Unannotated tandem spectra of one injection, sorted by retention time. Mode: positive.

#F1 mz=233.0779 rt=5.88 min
m/z	Height
233.079	100
218.116	31
217.138	12
217.107	88
173.084	46
139.002	23
125.030	39
102.053	30

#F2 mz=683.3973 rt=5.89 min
m/z	Height
683.394	55
681.429	100
680.426	51
680.305	50
645.397	72
627.424	48
583.557	63
547.617	57
497.240	57
439.255	47
427.272	47
415.251	48
409.334	56
362.125	60
339.248	52
304.230	57
280.173	47
265.198	61
253.118	50
235.131	51
229.141	57
227.068	46
217.088	49
177.122	49
174.122	50
127.082	46
123.042	47
105.069	61

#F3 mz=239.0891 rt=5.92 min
m/z	Height
239.090	100
230.067	35
222.084	35
221.152	40
178.977	16
177.109	35
168.938	21
164.076	32
163.080	34
161.129	36
134.053	34
110.125	40

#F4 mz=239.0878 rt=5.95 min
m/z	Height
239.091	100
221.980	24
197.021	21
193.037	27
168.099	20
163.078	31
149.069	27
109.097	14
97.102	13

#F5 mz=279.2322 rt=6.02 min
m/z	Height
279.234	100
266.989	32
263.215	20
263.181	30
261.222	13
261.135	37
259.202	35
257.109	44
253.004	27
218.103	14
211.090	20
210.158	25
209.151	22
191.068	40
183.018	12
181.137	38
177.112	41
164.977	41
163.131	29
163.113	27
137.130	32
137.096	30
125.135	32
117.064	30
107.080	29
99.077	32
95.081	35
92.058	24

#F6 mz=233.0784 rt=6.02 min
m/z	Height
233.079	90
217.138	38
217.107	100
216.163	44
195.023	28
194.987	45
191.183	45
183.090	50
173.085	19
161.008	45
151.073	27
102.057	62
98.921	67
85.099	34

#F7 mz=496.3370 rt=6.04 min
m/z	Height
496.338	100
493.330	4
479.329	4
478.376	4
478.329	9
459.400	4
452.266	4
438.330	4
416.261	4
382.262	4
327.161	4
313.273	4
311.222	5
308.283	4
260.124	4
258.109	9
250.088	4
227.089	4
220.118	4
187.112	5
185.073	9
184.073	55
167.000	4
166.060	4
110.069	4
106.113	4
104.108	20
86.094	4

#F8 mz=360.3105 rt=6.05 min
m/z	Height
360.313	28
358.202	31
346.008	45
337.664	35
329.174	31
326.237	37
325.236	29
324.258	38
323.260	36
322.875	69
314.203	40
307.272	31
307.234	30
295.190	40
279.187	32
268.289	28
261.189	26
252.091	29
243.194	37
235.140	47
163.071	47
159.071	25
149.011	48
139.108	100
122.087	33
111.079	38
104.067	46
86.057	43

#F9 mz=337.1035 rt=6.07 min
m/z	Height
337.102	100
335.214	33
335.188	14
321.241	39
319.270	36
313.172	29
293.212	26
285.059	19
263.134	37
232.950	19
198.122	36
197.834	13
191.111	27
165.102	40
157.084	20
145.057	37
143.103	30
139.112	33

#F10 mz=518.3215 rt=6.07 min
m/z	Height
518.317	100
516.286	43
455.213	38
417.214	45
402.202	42
393.325	41
391.207	39
366.226	49
365.200	51
354.172	50
353.125	42
309.198	62
295.227	42
269.231	38
269.162	49
257.061	50
240.236	39
232.143	41
229.100	44
195.128	49
171.115	41
164.064	53
155.112	61
153.086	41
143.110	48
143.025	48
129.095	50
104.105	44

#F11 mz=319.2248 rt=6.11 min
m/z	Height
319.223	100
317.330	6
316.046	3
303.202	6
302.225	7
301.213	19
281.086	3
276.155	4
265.179	5
261.183	6
254.220	1
218.191	5
169.155	5
153.818	2
141.084	4
122.089	7
97.098	1

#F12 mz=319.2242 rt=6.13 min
m/z	Height
319.225	100
317.326	26
315.682	4
301.214	27
299.313	4
275.207	11
269.303	13
255.223	9
227.068	19
219.214	12
218.138	18
184.967	20
165.169	11
143.111	13
127.073	13
115.076	12
102.117	15

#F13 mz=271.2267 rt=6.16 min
m/z	Height
271.224	100
254.226	40
237.224	44
235.207	52
217.197	21
199.044	29
189.116	38
186.105	7
179.142	39
171.132	37
169.023	14
159.076	31
155.140	30
141.110	66
138.113	31
135.111	30
123.115	29
122.959	36
109.103	26
97.096	40
95.089	9

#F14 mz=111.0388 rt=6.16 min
m/z	Height
107.014	92
106.029	76
106.015	76
99.010	52
98.962	51
98.005	77
97.031	100

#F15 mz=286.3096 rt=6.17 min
m/z	Height
286.313	73
282.013	11
274.041	34
271.287	43
271.238	29
271.212	26
270.302	14
269.215	28
268.298	100
266.255	23
252.218	34
251.199	41
251.161	30
220.933	23
217.117	29
209.194	35
153.091	28
123.113	31

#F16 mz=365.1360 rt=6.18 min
m/z	Height
365.138	100
363.258	17
349.348	13
329.174	17
324.273	16
319.180	16
312.191	21
310.234	19
307.189	13
305.216	7
281.169	14
255.124	22
251.126	16
250.145	8
233.084	22
227.137	18
192.941	23
189.122	13
140.156	11
119.086	7
105.069	14

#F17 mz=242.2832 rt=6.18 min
m/z	Height
242.282	100
209.177	9
204.892	11
171.144	6
171.064	8
159.127	8
157.069	23
154.937	7
143.056	9
114.089	7

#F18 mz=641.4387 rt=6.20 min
m/z	Height
641.440	40
638.421	44
625.440	44
624.433	67
623.432	78
607.542	41
607.419	49
605.452	92
605.415	79
509.317	45
469.311	46
433.276	42
337.099	63
335.232	42
325.237	44
307.182	40
259.217	42
235.164	46
229.156	42
217.167	40
210.150	49
209.129	40
189.163	48
186.140	46
183.112	74
169.103	40
138.143	44
137.131	100

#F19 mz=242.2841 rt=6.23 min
m/z	Height
242.281	100
239.873	9
227.176	25
203.894	33
184.184	4
169.000	28
145.017	28
99.089	41

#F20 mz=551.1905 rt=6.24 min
m/z	Height
546.306	19
540.504	19
519.330	17
513.354	22
495.106	17
494.275	17
479.345	19
471.260	24
423.205	19
423.164	17
421.257	20
400.144	21
389.134	21
341.096	26
328.230	17
323.204	18
267.206	20
266.183	29
237.116	18
203.112	18
193.086	71
163.078	17
154.126	19
150.063	22
149.058	100
117.081	19
111.079	27
105.033	23

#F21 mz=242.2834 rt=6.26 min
m/z	Height
242.283	100
223.202	31
199.131	33
165.090	23
149.157	7
105.033	28
91.086	30

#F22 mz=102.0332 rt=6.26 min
m/z	Height
97.026	47
88.038	36
88.022	100
79.017	80

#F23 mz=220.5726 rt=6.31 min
m/z	Height
218.070	6
217.029	20
215.060	16
215.019	29
211.064	19
209.778	9
209.063	62
202.175	12
197.002	9
196.977	21
191.065	21
183.115	10
179.104	19
179.004	20
170.087	27
163.079	31
160.993	20
159.114	16
106.038	17
105.034	100
99.077	18
96.996	18

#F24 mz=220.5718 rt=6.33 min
m/z	Height
218.061	69
216.777	14
215.020	29
209.066	48
208.077	27
197.130	32
197.013	40
196.957	32
189.100	31
186.911	23
179.000	26
163.074	26
123.963	4
110.038	30
106.037	78
105.034	100

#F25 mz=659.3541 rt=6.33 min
m/z	Height
657.473	9
645.332	7
639.386	9
507.323	7
470.334	7
455.315	11
451.328	17
366.219	8
366.141	15
365.136	100
353.263	9
317.216	7
311.194	7
307.202	8
300.218	7
273.192	8
246.061	7
240.110	7
238.170	7
189.108	7
173.134	7
163.071	13
155.033	7
149.098	9
137.133	9
133.085	10
125.093	8
105.027	9

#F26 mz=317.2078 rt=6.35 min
m/z	Height
317.206	100
315.258	15
312.100	13
304.761	12
298.276	17
290.932	16
281.244	19
268.230	15
245.221	18
231.139	18
226.179	25
221.228	16
181.142	15
171.102	18
165.130	17
163.149	18
159.076	12
151.115	26
150.061	18
149.134	12
149.065	24
138.097	21
119.081	22
109.099	18
84.090	15
81.071	23

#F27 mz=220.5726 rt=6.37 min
m/z	Height
218.068	35
215.022	34
213.070	11
210.060	36
209.065	29
198.010	26
197.007	13
163.083	44
105.032	100
101.081	38
97.903	39
90.974	38

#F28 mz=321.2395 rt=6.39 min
m/z	Height
321.237	100
319.226	36
301.142	38
250.148	31
245.226	37
241.975	18
235.238	20
234.220	22
231.176	42
223.167	30
221.090	20
204.147	29
149.132	48
117.068	36
99.081	39

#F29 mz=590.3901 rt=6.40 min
m/z	Height
587.450	58
586.713	55
557.365	62
551.205	54
537.389	50
508.304	50
475.778	52
460.264	67
449.147	56
399.234	60
387.270	59
365.141	61
365.071	52
329.247	67
329.189	62
265.169	59
264.060	54
253.223	56
245.130	59
241.119	53
231.124	50
199.126	68
193.120	52
188.106	64
151.115	59
133.083	70
121.066	100
102.069	50

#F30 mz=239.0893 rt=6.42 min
m/z	Height
239.088	100
223.087	16
221.022	23
216.140	53
165.164	34
163.073	17
125.133	45
106.038	33
105.032	39

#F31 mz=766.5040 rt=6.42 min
m/z	Height
766.503	100
764.940	46
760.975	31
760.454	31
758.507	47
757.980	55
749.747	32
744.829	30
731.505	45
709.526	32
667.426	30
430.250	34
343.108	32
320.248	33
247.205	43
235.132	32
234.098	29
227.197	29
226.164	46
221.142	34
207.146	29
199.125	33
177.110	35
141.073	31
134.089	43
133.084	67
131.066	37
111.079	32

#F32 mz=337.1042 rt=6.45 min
m/z	Height
337.104	100
333.292	3
325.168	28
319.280	19
306.147	26
305.709	29
303.229	27
294.330	3
293.256	16
291.193	36
289.287	32
289.178	20
265.234	18
263.079	33
239.086	26
237.153	17
198.105	31
193.236	24
175.146	35
174.965	10
171.115	24

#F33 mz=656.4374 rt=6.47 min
m/z	Height
656.440	100
648.433	28
647.931	57
638.448	37
588.322	28
562.405	30
561.398	80
518.810	29
453.315	29
414.936	36
352.218	28
339.285	31
291.230	36
255.156	31
248.218	30
229.158	43
221.131	33
196.110	33
183.115	30
177.144	32
177.113	52
169.123	32
137.064	30
133.088	70
125.099	33
124.077	31
121.063	30
95.081	32

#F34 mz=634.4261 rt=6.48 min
m/z	Height
634.433	92
631.379	45
626.909	45
626.409	52
625.909	100
568.784	42
556.445	65
535.308	47
534.857	42
421.310	41
338.107	45
337.231	60
337.103	94
334.927	41
301.170	43
254.144	48
247.208	49
229.134	44
213.158	44
179.075	41
177.165	53
177.111	75
175.099	48
166.092	45
133.084	73
124.083	40
89.059	83
87.041	40

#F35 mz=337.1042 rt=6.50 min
m/z	Height
337.106	100
321.237	46
319.283	52
319.199	36
318.173	50
316.198	51
305.254	51
303.177	19
283.149	42
278.137	39
273.114	32
257.218	39
240.184	33
235.164	26
233.120	29
221.155	42
173.129	24
151.108	51
142.935	46
139.108	46
128.151	21
95.087	57
76.010	45

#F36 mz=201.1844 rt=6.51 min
m/z	Height
201.188	100
176.966	41
174.996	35
160.917	34
149.038	37
131.104	32
117.113	19
117.087	58
115.982	40
103.076	66
97.987	43
90.063	46

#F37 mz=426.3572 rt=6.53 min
m/z	Height
426.358	100
376.397	7
373.133	7
370.986	7
367.279	8
357.236	7
349.162	8
325.208	7
299.155	7
298.272	9
265.173	8
242.151	8
239.150	7
235.033	9
199.162	9
173.116	8
171.118	7
171.100	7
161.131	8
159.109	7
153.096	7
149.135	7
144.098	7
136.118	8
133.081	8
109.099	8
107.101	8
85.029	7

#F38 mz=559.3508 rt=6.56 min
m/z	Height
557.361	24
556.318	29
541.335	100
540.411	25
539.400	45
500.338	28
499.345	47
481.346	39
439.330	33
416.233	93
415.230	35
397.247	25
397.219	46
372.253	22
371.244	43
366.280	29
305.174	24
268.140	27
245.134	28
227.128	97
221.148	28
201.157	25
171.108	45
152.118	22
151.114	23
127.110	28
118.873	22
95.088	34

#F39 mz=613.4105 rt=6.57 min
m/z	Height
611.812	61
611.425	66
611.380	79
597.378	62
592.505	63
578.340	68
575.392	67
543.911	57
438.339	63
419.325	72
409.280	74
399.750	60
394.327	60
348.293	100
319.170	76
299.234	56
297.246	61
295.169	59
284.328	56
279.225	56
276.214	61
264.183	65
254.144	82
227.119	64
209.119	62
206.163	56
143.072	67
105.067	65

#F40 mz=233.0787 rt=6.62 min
m/z	Height
233.080	43
218.112	26
217.194	29
217.108	100
216.032	24
202.133	21
199.098	28
178.015	27
173.090	21
97.988	16

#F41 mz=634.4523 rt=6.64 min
m/z	Height
634.455	100
626.848	30
617.432	43
457.754	33
435.116	29
434.312	30
432.437	28
431.270	30
409.279	29
408.302	30
394.225	30
358.153	28
350.315	32
349.250	28
340.711	27
337.111	40
335.203	31
317.199	30
313.232	29
307.147	27
229.152	27
185.154	28
179.099	27
169.127	40
165.088	27
123.087	32
101.060	27
89.060	30

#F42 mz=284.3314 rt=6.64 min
m/z	Height
284.332	100
269.249	4
266.258	3
265.251	3
263.047	2
251.275	2
248.252	2
213.094	2
209.203	2
195.179	2
181.151	2
177.178	2
167.180	2
156.174	2
153.127	2
150.946	2
149.134	2
143.125	2
135.118	2
125.092	2
114.135	2
107.084	2
102.983	2
101.095	2
97.100	2
92.051	2
83.083	2
74.995	2

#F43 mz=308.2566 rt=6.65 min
m/z	Height
308.257	100
291.245	12
291.200	25
263.156	24
248.121	29
239.086	26
237.181	23
234.071	15
205.124	35
194.028	23
182.155	27
171.009	27
143.108	24
137.013	30
134.947	35
123.113	28
121.013	22
90.976	30

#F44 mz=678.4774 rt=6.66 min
m/z	Height
678.470	100
659.453	53
627.280	46
605.408	49
557.378	60
540.324	55
507.350	48
472.350	46
463.299	49
437.320	47
436.298	46
387.305	50
357.243	50
349.173	49
340.230	46
311.216	53
306.071	57
285.190	50
273.114	45
265.164	57
250.192	63
247.173	57
246.121	54
203.092	45
198.148	45
173.132	56
155.100	44
85.107	56

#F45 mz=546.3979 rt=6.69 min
m/z	Height
544.329	41
541.397	41
533.204	49
530.380	70
529.369	100
529.199	53
488.283	50
487.316	50
409.331	45
405.243	54
401.159	48
387.235	40
367.198	62
307.171	45
291.228	47
245.149	50
235.155	41
234.160	45
231.212	51
227.146	45
205.161	53
205.131	50
192.155	43
179.115	56
171.116	47
145.103	50
133.085	69
96.043	46

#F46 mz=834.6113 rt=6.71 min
m/z	Height
834.619	100
817.485	80
768.055	68
744.423	68
739.506	87
670.800	73
646.303	92
494.280	74
474.362	80
453.210	71
440.277	87
375.249	83
368.250	69
363.284	77
362.016	88
355.097	74
331.151	71
309.178	76
251.202	72
239.147	80
236.089	81
226.111	76
223.134	80
201.134	80
199.114	77
171.118	76
127.151	81
117.092	76

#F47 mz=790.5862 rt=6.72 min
m/z	Height
790.585	100
788.441	19
787.439	15
707.462	16
699.400	15
654.958	21
633.334	21
587.078	18
551.345	15
523.302	15
451.332	16
387.242	15
385.175	15
351.227	19
325.194	15
317.291	16
304.023	22
295.159	23
291.116	21
227.122	19
225.051	18
192.188	16
187.156	14
184.068	16
177.114	41
142.102	18
89.058	19
76.953	21

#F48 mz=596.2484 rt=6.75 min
m/z	Height
594.407	21
537.347	26
509.416	16
459.181	19
389.279	17
367.289	16
341.102	35
326.252	20
311.180	23
304.210	16
296.191	16
295.149	16
294.244	16
259.173	18
233.105	16
207.158	16
205.160	16
175.144	17
175.096	16
169.083	18
165.084	21
164.077	17
163.077	77
150.046	26
149.058	100
127.109	16
105.039	43
90.066	16

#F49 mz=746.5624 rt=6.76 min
m/z	Height
746.559	100
744.462	23
707.441	18
448.271	16
389.232	18
387.172	21
368.936	19
338.279	16
332.305	20
329.232	16
320.689	16
281.202	16
271.261	16
259.166	23
249.061	20
239.153	23
227.138	20
205.202	20
197.139	18
185.132	18
178.111	18
175.091	16
135.104	18
133.088	38
127.147	19
126.138	15
113.134	38
111.135	17

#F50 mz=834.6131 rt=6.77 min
m/z	Height
834.620	100
789.200	34
776.961	35
689.395	29
685.413	31
678.394	33
662.202	29
563.298	31
489.339	32
476.364	37
451.953	33
447.301	30
407.310	40
394.260	29
387.203	32
381.202	35
340.146	36
279.967	36
279.156	31
275.085	32
272.257	29
255.102	29
191.136	32
182.107	37
139.075	35
133.085	32
89.058	40
85.068	43

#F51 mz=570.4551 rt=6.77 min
m/z	Height
570.457	100
568.371	19
557.270	13
553.546	16
553.432	24
511.141	14
508.116	13
479.249	13
400.227	14
372.227	14
371.239	13
367.003	14
352.244	13
325.194	13
315.290	19
293.202	16
271.261	14
239.123	13
237.156	17
234.086	13
229.242	14
178.121	13
167.065	12
165.095	13
133.088	33
123.115	13
98.021	13
87.041	19

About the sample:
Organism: Homo sapiens
MS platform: maXis
Study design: Skin swabs from a single volunteer were collected at psoriasis lesions and at nearby healthy skin to compare skin metabolites. The design is a pilot observational comparison of lesional versus healthy skin, with blanks and empty swabs.
Material: skin swab
Method: C18 reverse phase, ESI positive, maXis
Extract: ethanol-water (1:1)
Clinical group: psoriasis
Data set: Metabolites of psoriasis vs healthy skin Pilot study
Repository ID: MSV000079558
